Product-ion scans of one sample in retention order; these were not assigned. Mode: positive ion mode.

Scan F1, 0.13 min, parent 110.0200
<peaks>
(69.9343, 5)
(72.9374, 9)
(77.9989, 12)
(87.0042, 100)
(88.0044, 3)
(90.9476, 6)
(96.0094, 9)
(97.0095, 2)
</peaks>

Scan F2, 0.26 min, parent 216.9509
<peaks>
(80.9480, 93)
(84.8947, 3)
(84.9599, 30)
(90.9766, 27)
(108.1347, 3)
(134.9281, 5)
(152.9391, 17)
(153.9367, 4)
(157.0262, 100)
(158.0298, 15)
(194.9733, 5)
(216.9511, 17)
</peaks>

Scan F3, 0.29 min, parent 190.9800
<peaks>
(105.9629, 100)
(149.9533, 24)
(167.9640, 10)
</peaks>

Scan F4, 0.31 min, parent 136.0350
<peaks>
(55.9348, 2)
(72.9375, 7)
(75.9357, 16)
(76.9331, 17)
(84.9600, 8)
(90.9478, 8)
(93.9461, 9)
(94.8998, 8)
(94.9435, 8)
(95.8986, 4)
(97.0076, 12)
(99.0034, 16)
(104.9636, 2)
(113.0189, 42)
(116.9618, 7)
(117.9591, 20)
(122.0192, 100)
(136.0349, 29)
</peaks>

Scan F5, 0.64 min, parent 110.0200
<peaks>
(69.9344, 4)
(72.9377, 9)
(77.9990, 13)
(87.0042, 100)
(96.0099, 7)
</peaks>

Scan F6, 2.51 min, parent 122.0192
<peaks>
(59.0330, 1)
(60.9868, 3)
(70.0128, 1)
(72.9374, 1)
(78.9971, 4)
(79.0179, 8)
(80.9448, 1)
(84.9597, 1)
(88.0231, 3)
(97.0076, 20)
(99.0031, 3)
(100.0243, 1)
(104.0087, 1)
(107.0727, 1)
(116.9661, 2)
(122.0192, 100)
</peaks>

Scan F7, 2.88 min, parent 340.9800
<peaks>
(50.9720, 19)
(136.1748, 23)
(282.0754, 100)
</peaks>

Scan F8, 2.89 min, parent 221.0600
<peaks>
(107.0604, 2)
(108.0681, 5)
(169.0635, 2)
(185.0821, 18)
(186.0899, 49)
(187.0936, 3)
(221.0589, 100)
</peaks>

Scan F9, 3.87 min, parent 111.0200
<peaks>
(55.0548, 4)
(55.9349, 7)
(69.9343, 26)
(70.9421, 78)
(70.9582, 62)
(77.9990, 21)
(83.0856, 3)
(87.0041, 100)
(88.0043, 88)
(88.9525, 26)
(88.9686, 24)
(89.0021, 7)
(90.9484, 4)
(93.0701, 5)
(96.0092, 7)
(97.0094, 52)
(98.0073, 6)
(100.0012, 4)
</peaks>

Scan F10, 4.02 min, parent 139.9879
<peaks>
(56.9653, 21)
(57.9353, 17)
(67.9352, 3)
(72.9375, 2)
(74.0967, 47)
(98.9612, 8)
(114.0888, 4)
(116.9719, 100)
(139.9878, 3)
</peaks>

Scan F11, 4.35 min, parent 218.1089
<peaks>
(132.9869, 1)
(202.0771, 2)
(203.0853, 25)
(204.0884, 1)
(218.1088, 100)
</peaks>

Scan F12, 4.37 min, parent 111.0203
<peaks>
(55.9349, 5)
(69.9342, 22)
(70.9421, 37)
(70.9581, 45)
(72.9373, 5)
(77.9989, 8)
(87.0041, 57)
(88.0042, 100)
(88.9525, 13)
(88.9684, 18)
(89.0019, 17)
(96.0093, 3)
(97.0095, 51)
(98.0069, 10)
(106.0150, 5)
</peaks>

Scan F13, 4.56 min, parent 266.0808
<peaks>
(118.8804, 4)
(174.9013, 10)
(182.0977, 6)
(192.9122, 12)
(202.8948, 39)
(210.0924, 10)
(210.9221, 6)
(220.9061, 100)
(238.9174, 9)
(242.8923, 6)
(266.0819, 41)
</peaks>

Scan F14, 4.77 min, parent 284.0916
<peaks>
(51.9497, 4)
(83.8755, 4)
(116.9720, 6)
(202.8950, 6)
(214.7619, 5)
(220.9079, 4)
(233.9000, 23)
(237.9089, 8)
(238.8785, 7)
(261.8944, 21)
(284.0913, 100)
</peaks>

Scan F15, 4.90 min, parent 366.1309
<peaks>
(69.8918, 4)
(73.0422, 4)
(110.0902, 5)
(126.0525, 12)
(138.0544, 6)
(213.7986, 5)
(262.2139, 8)
(307.2715, 21)
(308.2733, 7)
(366.1318, 100)
</peaks>

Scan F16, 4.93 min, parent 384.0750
<peaks>
(77.9218, 4)
(84.9099, 4)
(92.0462, 4)
(166.0203, 4)
(274.0760, 4)
(292.0871, 5)
(316.0865, 29)
(328.0873, 27)
(334.0955, 4)
(346.0993, 9)
(347.9135, 5)
(384.0751, 100)
</peaks>

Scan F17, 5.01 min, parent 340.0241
<peaks>
(109.0871, 3)
(149.0232, 100)
(177.0548, 21)
(282.0759, 16)
(340.0241, 4)
</peaks>

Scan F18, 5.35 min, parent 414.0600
<peaks>
(158.0964, 4)
(218.9712, 3)
(228.1016, 4)
(256.0965, 19)
(268.0966, 57)
(269.0992, 3)
(286.1059, 11)
(313.1295, 4)
(326.0480, 4)
(329.0344, 28)
(342.0427, 29)
(343.0440, 3)
(344.0233, 4)
(369.0775, 4)
(370.0735, 100)
(371.0777, 5)
(374.0700, 23)
(414.0634, 49)
</peaks>

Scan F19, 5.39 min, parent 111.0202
<peaks>
(55.9348, 4)
(69.9343, 11)
(70.9421, 33)
(70.9581, 26)
(72.9373, 5)
(77.9989, 15)
(78.9990, 3)
(87.0041, 100)
(88.0043, 96)
(88.9525, 13)
(88.9685, 9)
(89.0019, 17)
(90.9478, 4)
(96.0093, 7)
(97.0095, 47)
(98.0072, 11)
</peaks>

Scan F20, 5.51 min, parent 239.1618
<peaks>
(174.9008, 7)
(178.9998, 24)
(192.9112, 42)
(198.0338, 76)
(210.9213, 42)
(216.0439, 43)
(239.1615, 100)
</peaks>

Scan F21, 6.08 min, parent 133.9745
<peaks>
(57.9353, 7)
(59.9306, 7)
(64.9276, 12)
(65.0013, 6)
(72.9373, 12)
(74.9378, 100)
(89.0006, 7)
(90.0007, 47)
(91.0006, 12)
(92.9045, 65)
(92.9486, 37)
(101.0107, 9)
(115.9640, 76)
(116.9720, 41)
(118.9672, 9)
(123.9647, 10)
(133.9749, 17)
</peaks>

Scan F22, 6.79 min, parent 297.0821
<peaks>
(66.0258, 17)
(108.9616, 19)
(230.0222, 22)
(233.9008, 28)
(234.9000, 46)
(235.8720, 38)
(235.8960, 100)
(238.0449, 23)
(253.8809, 42)
(281.0516, 33)
(283.0293, 42)
</peaks>

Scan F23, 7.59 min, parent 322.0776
<peaks>
(281.0504, 10)
(283.0296, 11)
(299.0612, 100)
(300.0611, 13)
</peaks>

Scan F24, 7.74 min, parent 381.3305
<peaks>
(88.0981, 5)
(129.0480, 11)
(145.0430, 27)
(149.0242, 5)
(153.1394, 5)
(381.3298, 100)
</peaks>

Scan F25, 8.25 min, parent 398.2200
<peaks>
(115.9641, 100)
(118.9678, 12)
(133.9751, 15)
(160.9912, 10)
(169.0326, 8)
(175.0071, 14)
(176.9866, 28)
(179.0009, 14)
(191.0017, 33)
(315.1634, 8)
(316.1665, 9)
(333.1756, 38)
(333.8281, 14)
(334.1772, 8)
(351.1849, 14)
(351.8139, 9)
(352.1870, 9)
(379.3136, 7)
</peaks>

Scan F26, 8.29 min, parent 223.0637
<peaks>
(96.9378, 8)
(109.0157, 5)
(124.8550, 5)
(137.9636, 15)
(140.9594, 10)
(151.0987, 5)
(153.9591, 11)
(155.9748, 69)
(156.9701, 5)
(156.9816, 7)
(158.9704, 33)
(159.9459, 6)
(177.9560, 41)
(200.9722, 45)
(207.0318, 8)
(223.0637, 100)
</peaks>

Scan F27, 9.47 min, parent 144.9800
<peaks>
(62.9295, 17)
(103.9555, 11)
(120.9647, 2)
(121.9661, 100)
(144.9822, 3)
</peaks>

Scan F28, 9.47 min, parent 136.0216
<peaks>
(121.0884, 2)
(136.0215, 100)
</peaks>

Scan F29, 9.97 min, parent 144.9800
<peaks>
(62.9294, 18)
(103.9556, 12)
(121.9661, 100)
(144.9822, 3)
</peaks>

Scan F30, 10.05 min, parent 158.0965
<peaks>
(50.9933, 7)
(54.9350, 5)
(102.0918, 7)
(117.9597, 16)
(158.0965, 100)
</peaks>

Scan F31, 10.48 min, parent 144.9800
<peaks>
(62.9295, 22)
(103.9556, 12)
(121.9661, 100)
(144.9823, 3)
</peaks>

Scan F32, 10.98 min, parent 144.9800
<peaks>
(62.9295, 19)
(103.9556, 10)
(121.9661, 100)
(144.9822, 4)
</peaks>

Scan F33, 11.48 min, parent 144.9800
<peaks>
(62.9294, 18)
(103.9555, 11)
(121.9661, 100)
(144.9824, 3)
</peaks>

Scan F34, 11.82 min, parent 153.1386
<peaks>
(68.9430, 34)
(70.9420, 12)
(70.9581, 6)
(71.9296, 14)
(71.9405, 74)
(72.9374, 8)
(83.9299, 5)
(89.0020, 8)
(89.9507, 9)
(102.9482, 5)
(111.9682, 19)
(112.9667, 71)
(118.9432, 8)
(129.9789, 8)
(130.9664, 14)
(130.9773, 24)
(148.9770, 23)
(153.1385, 100)
</peaks>

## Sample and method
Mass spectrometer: Q Exactive
Preparation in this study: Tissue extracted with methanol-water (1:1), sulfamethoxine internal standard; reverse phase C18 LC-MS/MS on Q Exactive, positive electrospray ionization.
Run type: standard
Method: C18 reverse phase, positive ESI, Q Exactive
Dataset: ABX 3D Mouse Plates 17-21
Repository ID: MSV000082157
